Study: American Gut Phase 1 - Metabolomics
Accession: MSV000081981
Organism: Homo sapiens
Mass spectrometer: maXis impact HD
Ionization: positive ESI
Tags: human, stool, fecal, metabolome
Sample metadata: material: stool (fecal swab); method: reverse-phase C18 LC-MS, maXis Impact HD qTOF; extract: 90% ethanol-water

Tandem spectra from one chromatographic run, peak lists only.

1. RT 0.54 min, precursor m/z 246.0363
m/z 86.097 / 30; 131.057 / 59; 132.067 / 67; 182.119 / 22; 190.069 / 17; 200.127 / 100; 201.133 / 15; 218.133 / 17; 228.120 / 63; 246.035 / 68.

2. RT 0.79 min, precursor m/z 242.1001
m/z 100.076 / 13; 112.038 / 10; 123.078 / 8; 132.049 / 8; 168.015 / 10; 180.976 / 9; 195.097 / 7; 219.051 / 8; 227.089 / 10; 242.098 / 100.

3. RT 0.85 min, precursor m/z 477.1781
m/z 128.001 / 17; 154.911 / 12; 159.072 / 14; 240.054 / 16; 242.102 / 11; 258.040 / 20; 276.073 / 52; 327.081 / 13; 459.158 / 16; 477.173 / 100.

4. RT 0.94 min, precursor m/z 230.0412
m/z 100.076 / 7; 118.090 / 7; 140.070 / 13; 174.041 / 7; 175.116 / 9; 212.031 / 6; 216.036 / 11; 225.050 / 8; 230.039 / 100.

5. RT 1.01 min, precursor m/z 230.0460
m/z 97.075 / 45; 116.069 / 100; 145.065 / 35; 172.950 / 32; 173.081 / 37; 187.032 / 44; 189.054 / 49; 201.100 / 35; 213.007 / 36; 213.149 / 36.

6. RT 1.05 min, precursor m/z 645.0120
m/z 219.051 / 74; 268.058 / 100; 344.111 / 77; 427.019 / 74; 507.016 / 66; 513.962 / 100; 516.730 / 66; 580.046 / 63; 594.948 / 63; 639.959 / 69.

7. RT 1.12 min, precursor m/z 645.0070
m/z 221.064 / 44; 247.929 / 52; 460.078 / 60; 495.840 / 63; 518.956 / 50; 572.929 / 71; 599.166 / 58; 608.123 / 48; 613.577 / 63; 645.007 / 100.

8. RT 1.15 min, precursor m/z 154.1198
m/z 86.005 / 88; 148.029 / 100.

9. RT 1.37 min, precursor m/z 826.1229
m/z 188.070 / 14; 205.096 / 37; 311.930 / 8; 478.109 / 8; 540.003 / 9; 622.034 / 100; 629.909 / 8; 643.907 / 7; 665.065 / 8; 701.629 / 8.

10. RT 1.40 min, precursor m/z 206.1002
m/z 118.065 / 8; 132.079 / 4; 143.073 / 3; 144.080 / 11; 146.060 / 36; 159.094 / 5; 170.059 / 5; 188.070 / 100; 189.075 / 14.

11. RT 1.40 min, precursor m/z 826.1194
m/z 188.074 / 15; 205.097 / 38; 225.093 / 9; 249.064 / 9; 455.983 / 12; 477.980 / 11; 558.020 / 9; 622.033 / 100; 623.030 / 10; 654.839 / 12.

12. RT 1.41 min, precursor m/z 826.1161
m/z 118.069 / 11; 188.069 / 12; 205.093 / 11; 206.088 / 10; 377.873 / 9; 478.992 / 10; 526.090 / 8; 540.014 / 9; 622.028 / 100; 623.041 / 9.

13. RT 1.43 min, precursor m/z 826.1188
m/z 83.086 / 11; 146.058 / 15; 188.070 / 44; 201.075 / 9; 205.094 / 45; 309.949 / 10; 331.965 / 11; 518.047 / 13; 622.024 / 100; 623.026 / 15.

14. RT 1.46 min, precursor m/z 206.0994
m/z 115.052 / 5; 118.064 / 12; 132.082 / 10; 143.071 / 4; 144.080 / 7; 146.060 / 53; 159.093 / 16; 170.062 / 5; 188.070 / 100; 189.073 / 15.

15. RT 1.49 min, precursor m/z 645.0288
m/z 205.100 / 74; 286.041 / 95; 316.094 / 85; 353.954 / 77; 365.014 / 74; 489.994 / 100; 495.994 / 97; 557.901 / 64; 595.305 / 62; 642.531 / 90.

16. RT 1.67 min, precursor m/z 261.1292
m/z 110.071 / 8; 119.051 / 8; 173.009 / 5; 173.079 / 6; 191.133 / 5; 218.021 / 8; 232.095 / 7; 232.120 / 7; 255.003 / 6; 261.130 / 100.

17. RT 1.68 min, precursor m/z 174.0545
m/z 85.068 / 2; 122.018 / 2; 128.047 / 27; 132.003 / 2; 146.060 / 54; 147.065 / 3; 150.009 / 4; 156.043 / 4; 159.060 / 2; 174.053 / 100.

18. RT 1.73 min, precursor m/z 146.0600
m/z 80.995 / 6; 84.957 / 7; 117.070 / 6; 119.048 / 10; 122.021 / 14; 124.009 / 7; 127.049 / 8; 146.058 / 100.

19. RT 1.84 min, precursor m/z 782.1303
m/z 144.079 / 100; 161.107 / 60; 262.029 / 10; 273.096 / 10; 289.953 / 10; 332.942 / 9; 515.229 / 10; 525.020 / 11; 622.033 / 29; 624.740 / 14.

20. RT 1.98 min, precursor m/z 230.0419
m/z 84.081 / 9; 97.071 / 5; 118.062 / 9; 161.077 / 9; 179.968 / 4; 185.109 / 7; 230.043 / 100.

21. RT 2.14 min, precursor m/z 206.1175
m/z 120.077 / 5; 133.003 / 5; 145.026 / 6; 165.104 / 6; 171.035 / 5; 183.110 / 11; 183.994 / 6; 188.073 / 6; 199.119 / 7; 206.117 / 100.

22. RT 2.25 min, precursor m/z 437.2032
m/z 116.070 / 29; 122.060 / 10; 195.079 / 46; 223.070 / 93; 237.178 / 11; 294.147 / 26; 322.142 / 100; 323.143 / 20; 379.075 / 11; 437.202 / 63.

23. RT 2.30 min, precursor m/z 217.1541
m/z 86.098 / 87; 122.097 / 57; 128.063 / 72; 146.996 / 74; 157.102 / 87; 170.070 / 62; 175.076 / 55; 175.979 / 53; 193.148 / 100; 215.081 / 85.

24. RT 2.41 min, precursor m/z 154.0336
m/z 95.083 / 100; 110.106 / 57; 126.088 / 65; 132.108 / 65; 146.067 / 74; 154.033 / 83.

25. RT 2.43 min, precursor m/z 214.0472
m/z 84.960 / 5; 147.088 / 7; 154.010 / 7; 179.101 / 6; 184.013 / 4; 188.002 / 5; 191.099 / 8; 207.091 / 5; 214.045 / 100.

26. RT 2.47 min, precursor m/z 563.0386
m/z 208.074 / 2; 293.014 / 100; 293.094 / 4; 294.021 / 12; 295.011 / 11; 311.019 / 4; 312.020 / 3; 354.078 / 3; 509.964 / 3; 561.279 / 5.

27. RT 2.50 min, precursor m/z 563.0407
m/z 286.084 / 9; 293.013 / 100; 293.099 / 9; 294.015 / 9; 311.028 / 8; 326.101 / 12; 345.161 / 9; 362.157 / 10; 449.206 / 11; 542.243 / 11.

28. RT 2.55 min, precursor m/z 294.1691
m/z 86.097 / 8; 126.016 / 8; 132.067 / 8; 146.062 / 8; 162.085 / 13; 171.144 / 12; 225.116 / 11; 277.156 / 8; 284.157 / 10; 294.169 / 100.

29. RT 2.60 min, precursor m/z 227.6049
m/z 111.037 / 14; 161.064 / 34; 163.031 / 21; 167.105 / 13; 183.078 / 69; 189.042 / 13; 205.092 / 100; 207.042 / 16; 225.041 / 17; 225.069 / 26.

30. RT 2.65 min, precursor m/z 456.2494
m/z 147.042 / 44; 163.040 / 38; 206.115 / 38; 222.122 / 16; 223.141 / 13; 277.182 / 17; 293.182 / 23; 294.219 / 27; 310.217 / 17; 456.245 / 100.
